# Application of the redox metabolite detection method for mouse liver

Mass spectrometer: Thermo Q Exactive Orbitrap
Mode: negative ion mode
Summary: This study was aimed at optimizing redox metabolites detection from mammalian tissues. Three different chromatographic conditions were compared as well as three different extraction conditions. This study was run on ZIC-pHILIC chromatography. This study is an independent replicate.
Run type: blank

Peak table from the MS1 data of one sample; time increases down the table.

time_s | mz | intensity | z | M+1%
30 | 167.108 | 1.1e4 | - | -
32 | 119.050 | 1.7e4 | - | -
32 | 169.135 | 1.3e4 | - | -
32 | 88.049 | 1.2e4 | - | -
34 | 123.045 | 1.6e4 | - | -
34 | 166.051 | 1.4e4 | - | -
34 | 123.020 | 1.4e4 | - | -
34 | 229.145 | 1.4e4 | - | -
34 | 214.189 | 1.3e4 | - | -
34 | 197.097 | 1.2e4 | - | -
34 | 162.020 | 1.2e4 | - | -
34 | 312.012 | 1.1e4 | - | -
35 | 197.155 | 2.3e4 | - | -
35 | 233.191 | 2.1e4 | - | -
35 | 143.916 | 1.2e4 | - | -
35 | 281.903 | 1.2e4 | - | -
37 | 99.020 | 1.5e4 | - | -
37 | 141.020 | 1.2e4 | - | -
38 | 173.118 | 2.1e4 | - | -
38 | 227.129 | 1.9e4 | - | -
38 | 194.940 | 1.8e4 | - | -
38 | 410.162 | 1.1e4 | - | -
40 | 169.992 | 2.0e4 | - | -
40 | 152.044 | 1.5e4 | - | -
40 | 139.040 | 1.4e4 | - | -
40 | 331.000 | 1.3e4 | - | -
40 | 303.233 | 1.1e4 | - | -
41 | 166.958 | 2.2e4 | - | -
41 | 116.072 | 1.8e4 | - | -
41 | 186.115 | 1.5e4 | - | -
41 | 699.483 | 1.5e4 | - | -
41 | 259.921 | 1.3e4 | - | -
41 | 94.038 | 1.3e4 | - | -
41 | 172.106 | 1.1e4 | - | -
43 | 125.097 | 2.3e4 | - | -
43 | 144.976 | 2.1e4 | - | -
43 | 83.014 | 2.1e4 | - | -
43 | 183.139 | 1.8e4 | - | -
43 | 192.103 | 1.8e4 | - | -
43 | 140.035 | 1.7e4 | - | -
43 | 102.064 | 1.7e4 | - | -
43 | 251.096 | 1.4e4 | - | -
43 | 262.908 | 1.2e4 | - | -
44 | 181.087 | 1.4e4 | - | -
44 | 113.036 | 1.3e4 | - | -
44 | 522.323 | 1.3e4 | - | -
44 | 313.175 | 1.2e4 | - | -
44 | 230.986 | 1.2e4 | - | -
44 | 353.343 | 1.2e4 | - | -
44 | 165.056 | 1.1e4 | - | -
44 | 441.253 | 1.1e4 | - | -
46 | 167.058 | 1.7e4 | - | -
46 | 336.870 | 1.2e4 | - | -
46 | 116.035 | 1.2e4 | - | -
47 | 107.934 | 2.1e4 | - | -
47 | 96.970 | 1.6e4 | - | -
47 | 197.097 | 1.3e4 | - | -
47 | 142.051 | 1.3e4 | - | -
47 | 185.964 | 1.2e4 | - | -
47 | 116.043 | 1.1e4 | - | -
49 | 293.143 | 2.0e4 | - | -
49 | 194.940 | 2.0e4 | - | -
49 | 277.217 | 1.7e4 | - | -
49 | 123.045 | 1.6e4 | - | -
49 | 166.066 | 1.4e4 | - | -
49 | 166.044 | 1.4e4 | - | -
49 | 350.126 | 1.2e4 | - | -
50 | 224.028 | 2.2e4 | - | -
50 | 164.955 | 1.9e4 | - | -
50 | 143.035 | 1.9e4 | - | -
50 | 466.988 | 1.7e4 | - | -
50 | 130.051 | 1.6e4 | - | -
50 | 353.216 | 1.4e4 | - | -
50 | 99.020 | 1.3e4 | - | -
52 | 201.077 | 2.2e4 | - | -
52 | 187.061 | 1.6e4 | - | -
52 | 84.991 | 1.6e4 | - | -
52 | 179.072 | 1.4e4 | - | -
52 | 353.343 | 1.2e4 | - | -
52 | 335.051 | 1.2e4 | - | -
52 | 283.932 | 1.1e4 | - | -
53 | 162.093 | 2.1e4 | - | -
53 | 313.910 | 1.9e4 | - | -
53 | 372.067 | 1.8e4 | - | -
53 | 173.118 | 1.7e4 | - | -
53 | 97.030 | 1.7e4 | - | -
53 | 197.958 | 1.6e4 | - | -
55 | 136.949 | 1.5e4 | - | -
55 | 184.938 | 1.4e4 | - | -
55 | 490.874 | 1.2e4 | - | -
55 | 355.188 | 1.2e4 | - | -
55 | 321.175 | 1.2e4 | - | -
56 | 101.981 | 2.1e4 | - | -
56 | 381.232 | 2.1e4 | - | -
56 | 251.165 | 1.8e4 | - | -
56 | 211.145 | 1.6e4 | - | -
56 | 120.972 | 1.4e4 | - | -
56 | 350.126 | 1.3e4 | - | -
56 | 194.989 | 1.2e4 | - | -
58 | 123.009 | 1.7e4 | - | -
58 | 77.970 | 1.6e4 | - | -
58 | 251.202 | 1.6e4 | - | -
58 | 151.051 | 1.5e4 | - | -
58 | 236.125 | 1.4e4 | - | -
59 | 295.207 | 2.4e4 | - | -
59 | 236.174 | 1.9e4 | - | -
59 | 251.148 | 1.2e4 | - | -
59 | 259.932 | 1.1e4 | - | -
61 | 181.087 | 1.7e4 | - | -
61 | 250.153 | 1.4e4 | - | -
61 | 405.874 | 1.4e4 | - | -
61 | 227.165 | 1.3e4 | - | -
62 | 86.025 | 2.3e4 | - | -
62 | 130.993 | 2.1e4 | - | -
62 | 122.036 | 2.1e4 | - | -
62 | 169.992 | 1.9e4 | - | -
62 | 236.079 | 1.7e4 | - | -
62 | 107.036 | 1.4e4 | - | -
62 | 328.926 | 1.3e4 | - | -
62 | 522.322 | 1.2e4 | - | -
62 | 259.955 | 1.2e4 | - | -
62 | 403.265 | 1.2e4 | - | -
64 | 222.915 | 2.2e4 | - | -
64 | 206.163 | 1.9e4 | - | -
64 | 431.031 | 1.8e4 | - | -
64 | 119.050 | 1.7e4 | - | -
64 | 159.973 | 1.7e4 | - | -
64 | 315.058 | 1.5e4 | - | -
64 | 379.882 | 1.4e4 | - | -
64 | 166.066 | 1.4e4 | - | -
64 | 325.195 | 1.3e4 | - | -
64 | 409.167 | 1.2e4 | - | -
64 | 307.195 | 1.2e4 | - | -
64 | 361.888 | 1.2e4 | - | -
64 | 241.057 | 1.1e4 | - | -
65 | 140.035 | 2.0e4 | - | -
65 | 113.036 | 1.9e4 | - | -
65 | 221.155 | 1.8e4 | - | -
65 | 321.896 | 1.7e4 | - | -
65 | 96.970 | 1.6e4 | - | -
65 | 145.087 | 1.6e4 | - | -
65 | 236.979 | 1.4e4 | - | -
65 | 139.015 | 1.4e4 | - | -
65 | 395.152 | 1.2e4 | - | -
67 | 400.869 | 2.2e4 | - | -
67 | 170.082 | 2.1e4 | - | -
67 | 230.986 | 1.5e4 | - | -
67 | 167.108 | 1.5e4 | - | -
67 | 295.228 | 1.4e4 | - | -
67 | 123.045 | 1.3e4 | - | -
67 | 283.932 | 1.3e4 | - | -
67 | 167.071 | 1.2e4 | - | -
68 | 194.940 | 1.8e4 | - | -
68 | 136.975 | 1.8e4 | - | -
68 | 88.988 | 1.2e4 | - | -
70 | 130.096 | 1.7e4 | - | -
70 | 192.103 | 1.6e4 | - | -
70 | 221.118 | 1.6e4 | - | -
70 | 213.113 | 1.5e4 | - | -
70 | 466.989 | 1.3e4 | - | -
70 | 226.181 | 1.2e4 | - | -
70 | 358.881 | 1.1e4 | - | -
71 | 373.064 | 1.1e4 | - | -
73 | 163.077 | 1.9e4 | - | -
73 | 162.093 | 1.7e4 | - | -
73 | 236.125 | 1.4e4 | - | -
73 | 240.205 | 1.2e4 | - | -
74 | 233.191 | 1.7e4 | - | -
74 | 299.914 | 1.6e4 | - | -
74 | 211.145 | 1.5e4 | - | -
74 | 173.118 | 1.5e4 | - | -
74 | 291.160 | 1.4e4 | - | -
74 | 239.129 | 1.4e4 | - | -
74 | 250.948 | 1.4e4 | - | -
74 | 348.883 | 1.4e4 | - | -
74 | 271.228 | 1.3e4 | - | -
74 | 184.938 | 1.3e4 | - | -
74 | 227.166 | 1.2e4 | - | -
74 | 420.855 | 1.1e4 | - | -
76 | 85.004 | 1.7e4 | - | -
76 | 125.024 | 1.6e4 | - | -
76 | 302.928 | 1.3e4 | - | -
76 | 275.935 | 1.2e4 | - | -
76 | 136.017 | 1.2e4 | - | -
76 | 336.870 | 1.1e4 | - | -
77 | 292.192 | 1.6e4 | - | -
77 | 183.139 | 1.6e4 | - | -
77 | 113.097 | 1.4e4 | - | -
77 | 215.093 | 1.3e4 | - | -
79 | 251.096 | 2.2e4 | - | -
79 | 224.028 | 1.6e4 | - | -
79 | 188.093 | 1.6e4 | - | -
79 | 186.115 | 1.5e4 | - | -
79 | 167.058 | 1.5e4 | - | -
79 | 108.046 | 1.5e4 | - | -
80 | 165.997 | 2.3e4 | - | -
80 | 140.035 | 1.8e4 | - | -
80 | 89.043 | 1.7e4 | - | -
80 | 235.134 | 1.6e4 | - | -
80 | 123.020 | 1.5e4 | - | -
80 | 197.097 | 1.4e4 | - | -
80 | 268.924 | 1.3e4 | - | -
82 | 162.093 | 2.0e4 | - | -
82 | 359.892 | 1.7e4 | - | -
82 | 125.036 | 1.3e4 | - | -
82 | 166.066 | 1.3e4 | - | -
82 | 78.967 | 1.2e4 | - | -
82 | 105.960 | 1.1e4 | - | -
83 | 272.883 | 1.1e4 | - | -
83 | 212.075 | 2.0e4 | - | -
83 | 108.022 | 1.8e4 | - | -
83 | 213.150 | 1.8e4 | - | -
83 | 94.030 | 1.6e4 | - | -
83 | 130.051 | 1.6e4 | - | -
83 | 236.174 | 1.5e4 | - | -
83 | 172.106 | 1.5e4 | - | -
83 | 221.155 | 1.5e4 | - | -
83 | 221.082 | 1.4e4 | - | -
83 | 94.038 | 1.4e4 | - | -
83 | 119.050 | 1.4e4 | - | -
83 | 225.150 | 1.4e4 | - | -
83 | 303.233 | 1.3e4 | - | -
83 | 699.482 | 1.3e4 | - | -
83 | 313.175 | 1.3e4 | - | -
83 | 163.040 | 1.2e4 | - | -
83 | 207.103 | 1.2e4 | - | -
83 | 241.181 | 1.1e4 | - | -
85 | 197.155 | 2.2e4 | - | -
85 | 125.024 | 1.8e4 | - | -
85 | 259.932 | 1.4e4 | - | -
86 | 136.949 | 2.1e4 | - | -
86 | 201.077 | 1.6e4 | - | -
86 | 466.989 | 1.2e4 | - | -
88 | 251.165 | 1.6e4 | - | -
88 | 169.135 | 1.3e4 | - | -
88 | 275.169 | 1.3e4 | - | -
88 | 420.856 | 1.3e4 | - | -
88 | 187.134 | 1.2e4 | - | -
88 | 331.000 | 1.2e4 | - | -
89 | 268.925 | 1.8e4 | - | -
89 | 214.190 | 1.4e4 | - | -
89 | 123.045 | 1.4e4 | - | -
89 | 236.125 | 1.2e4 | - | -
91 | 107.036 | 1.6e4 | - | -
91 | 156.067 | 1.6e4 | - | -
91 | 409.167 | 1.3e4 | - | -
92 | 126.020 | 1.9e4 | - | -
92 | 97.030 | 1.7e4 | - | -
92 | 115.004 | 1.7e4 | - | -
92 | 119.050 | 1.6e4 | - | -
92 | 277.217 | 1.6e4 | - | -
92 | 273.917 | 1.6e4 | - | -
92 | 302.928 | 1.2e4 | - | -
92 | 241.181 | 1.2e4 | - | -
92 | 524.829 | 1.2e4 | - | -
94 | 253.145 | 1.9e4 | - | -
94 | 77.970 | 1.7e4 | - | -
94 | 321.174 | 1.7e4 | - | -
94 | 211.145 | 1.6e4 | - | -
94 | 395.152 | 1.3e4 | - | -
94 | 108.046 | 1.3e4 | - | -
94 | 240.059 | 1.3e4 | - | -
94 | 365.881 | 1.2e4 | - | -
95 | 154.015 | 2.0e4 | - | -
95 | 167.108 | 1.8e4 | - | -
95 | 421.227 | 1.5e4 | - | -
95 | 166.051 | 1.5e4 | - | -
95 | 184.938 | 1.2e4 | - | -
95 | 227.165 | 1.2e4 | - | -
97 | 272.883 | 1.3e4 | - | -
97 | 107.934 | 2.3e4 | - | -
97 | 343.899 | 1.8e4 | - | -
97 | 160.062 | 1.5e4 | - | -
97 | 336.899 | 1.2e4 | - | -
97 | 490.874 | 1.1e4 | - | -
98 | 236.174 | 2.0e4 | - | -
98 | 379.882 | 1.3e4 | - | -
98 | 299.259 | 1.3e4 | - | -
98 | 279.907 | 1.2e4 | - | -
98 | 97.041 | 1.2e4 | - | -
98 | 260.129 | 1.1e4 | - | -
100 | 163.077 | 1.8e4 | - | -
100 | 116.072 | 1.8e4 | - | -
100 | 299.914 | 1.8e4 | - | -
100 | 223.077 | 1.7e4 | - | -
100 | 102.064 | 1.4e4 | - | -
100 | 132.930 | 1.3e4 | - | -
100 | 323.169 | 1.3e4 | - | -
100 | 431.031 | 1.2e4 | - | -
100 | 349.206 | 1.2e4 | - | -
101 | 206.163 | 2.0e4 | - | -
101 | 143.035 | 1.9e4 | - | -
101 | 122.036 | 1.7e4 | - | -
101 | 166.066 | 1.6e4 | - | -
101 | 336.870 | 1.2e4 | - | -
101 | 94.030 | 1.1e4 | - | -
103 | 187.061 | 2.2e4 | - | -
103 | 222.915 | 2.0e4 | - | -
103 | 164.955 | 1.9e4 | - | -
103 | 219.940 | 1.8e4 | - | -
103 | 292.192 | 1.7e4 | - | -
103 | 191.129 | 1.6e4 | - | -
103 | 197.082 | 1.6e4 | - | -
103 | 247.170 | 1.5e4 | - | -
103 | 139.040 | 1.5e4 | - | -
103 | 285.271 | 1.4e4 | - | -
103 | 172.106 | 1.4e4 | - | -
103 | 254.907 | 1.1e4 | - | -
103 | 368.362 | 1.1e4 | - | -
104 | 248.973 | 2.3e4 | - | -
104 | 233.191 | 2.0e4 | - | -
104 | 145.087 | 1.9e4 | - | -
104 | 116.035 | 1.5e4 | - | -
104 | 84.991 | 1.3e4 | - | -
104 | 215.093 | 1.3e4 | - | -
106 | 138.941 | 2.1e4 | - | -
106 | 149.061 | 1.8e4 | - | -
106 | 151.051 | 1.8e4 | - | -
106 | 85.004 | 1.8e4 | - | -
106 | 358.881 | 1.5e4 | - | -
106 | 83.050 | 1.4e4 | - | -
106 | 259.955 | 1.4e4 | - | -
107 | 173.118 | 1.9e4 | - | -
107 | 348.883 | 1.6e4 | - | -
107 | 194.989 | 1.6e4 | - | -
107 | 201.077 | 1.6e4 | - | -
107 | 376.862 | 1.5e4 | - | -
107 | 169.135 | 1.5e4 | - | -
107 | 152.044 | 1.5e4 | - | -
107 | 164.035 | 1.4e4 | - | -
107 | 355.188 | 1.3e4 | - | -
107 | 359.892 | 1.2e4 | - | -
109 | 307.195 | 1.3e4 | - | -
109 | 113.097 | 1.7e4 | - | -
109 | 130.087 | 1.6e4 | - | -
109 | 123.009 | 1.6e4 | - | -
109 | 167.058 | 1.4e4 | - | -
109 | 227.165 | 1.3e4 | - | -
109 | 312.011 | 1.2e4 | - | -
109 | 186.115 | 1.2e4 | - | -
109 | 291.927 | 1.2e4 | - | -
109 | 365.881 | 1.1e4 | - | -
110 | 241.057 | 2.4e4 | - | -
110 | 143.035 | 2.0e4 | - | -
110 | 96.970 | 2.0e4 | - | -
110 | 130.096 | 1.9e4 | - | -
110 | 522.322 | 1.4e4 | - | -
110 | 314.887 | 1.3e4 | - | -
110 | 262.908 | 1.3e4 | - | -
110 | 283.932 | 1.2e4 | - | -
110 | 97.041 | 1.2e4 | - | -
110 | 250.948 | 1.2e4 | - | -
110 | 259.932 | 1.2e4 | - | -
110 | 350.126 | 1.2e4 | - | -
110 | 188.112 | 1.2e4 | - | -
112 | 206.047 | 2.2e4 | - | -
112 | 303.233 | 1.6e4 | - | -
112 | 102.064 | 1.4e4 | - | -
112 | 299.149 | 1.2e4 | - | -
112 | 279.907 | 1.2e4 | - | -
113 | 123.056 | 2.0e4 | - | -
113 | 699.482 | 1.4e4 | - | -
113 | 172.971 | 1.4e4 | - | -
113 | 373.046 | 1.3e4 | - | -
113 | 125.900 | 1.3e4 | - | -
113 | 409.167 | 1.2e4 | - | -
116 | 249.171 | 2.2e4 | - | -
116 | 381.374 | 1.9e4 | - | -
116 | 295.265 | 1.7e4 | - | -
116 | 482.349 | 1.6e4 | - | -
116 | 163.040 | 1.5e4 | - | -
116 | 182.960 | 1.3e4 | - | -
116 | 295.138 | 1.3e4 | - | -
116 | 197.118 | 1.2e4 | - | -
116 | 275.935 | 1.2e4 | - | -
116 | 466.989 | 1.2e4 | - | -
118 | 126.056 | 1.5e4 | - | -
118 | 272.883 | 1.5e4 | - | -
118 | 305.249 | 1.4e4 | - | -
118 | 285.271 | 1.3e4 | - | -
118 | 195.906 | 1.3e4 | - | -
118 | 255.160 | 1.2e4 | - | -
118 | 281.915 | 1.2e4 | - | -
118 | 168.050 | 1.2e4 | - | -
118 | 353.216 | 1.2e4 | - | -
119 | 215.093 | 1.5e4 | - | -
121 | 224.028 | 2.1e4 | - | -
121 | 299.027 | 2.1e4 | - | -
121 | 280.207 | 2.0e4 | - | -
121 | 136.017 | 1.5e4 | - | -
121 | 271.228 | 1.3e4 | - | -
121 | 186.983 | 1.2e4 | - | -
121 | 302.929 | 1.1e4 | - | -
123 | 227.129 | 2.3e4 | - | -
123 | 262.153 | 2.1e4 | - | -
123 | 116.072 | 1.7e4 | - | -
123 | 225.150 | 1.5e4 | - | -
123 | 221.118 | 1.5e4 | - | -
123 | 139.015 | 1.4e4 | - | -
123 | 140.035 | 1.4e4 | - | -
